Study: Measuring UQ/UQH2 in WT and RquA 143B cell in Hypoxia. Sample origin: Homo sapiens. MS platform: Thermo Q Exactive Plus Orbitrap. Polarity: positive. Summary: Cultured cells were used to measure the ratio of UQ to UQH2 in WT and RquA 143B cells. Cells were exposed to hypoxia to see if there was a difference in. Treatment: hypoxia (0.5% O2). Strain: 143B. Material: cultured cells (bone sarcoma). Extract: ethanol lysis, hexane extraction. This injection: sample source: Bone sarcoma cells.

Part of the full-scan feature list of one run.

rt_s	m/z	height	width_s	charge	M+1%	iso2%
279	607.391	2.8e6	2	1	45	8
279	701.408	1.3e6	2	1	46	19
279	726.460	9.8e5	2	1	51	14
279	663.219	5.1e5	3	-	-	-
279	763.578	3.6e5	3	-	-	-
279	764.545	2.6e5	1	1	44	-
279	628.633	2.2e5	6	-	-	-
279	663.756	1.9e5	3	1	42	-
279	732.937	1.9e5	2	2	81	-
279	750.520	7.6e5	4	1	52	-
279	722.512	2.5e5	4	1	52	-
279	680.479	1.3e7	3	1	48	12
279	708.510	5.5e6	5	1	50	13
279	736.542	4.8e6	3	1	49	14
279	666.462	1.6e6	3	1	13	-
279	731.490	5.9e5	3	-	-	-
279	664.223	2.6e5	3	1	23	-
279	764.557	2.5e5	1	-	-	-
280	836.577	1.9e5	3	1	74	-
280	616.640	2.5e5	4	-	-	-
282	814.710	4.7e5	4	1	66	-
282	837.712	3.8e5	2	-	-	-
282	811.596	3.7e5	5	-	-	-
282	822.636	3.8e5	4	-	-	-
282	652.659	1.9e5	4	1	47	-
283	826.712	1.9e5	3	-	-	-
283	617.507	3.8e5	2	1	47	-
283	800.647	2.1e5	3	-	-	-
283	848.689	3.1e5	3	1	66	-
283	668.594	2.3e6	2	1	45	-
283	797.611	3.7e5	4	-	-	-
283	821.632	3.1e5	4	-	-	-
283	870.695	2.1e5	3	1	59	-
283	788.615	4.6e6	3	1	48	13
283	646.613	3.8e6	2	1	49	-
283	628.602	3.8e6	2	1	46	-
283	774.635	1.9e6	3	1	47	-
283	772.621	1.2e6	3	-	-	-
283	759.572	8.7e5	3	-	-	-
283	782.568	7.4e5	8	-	-	-
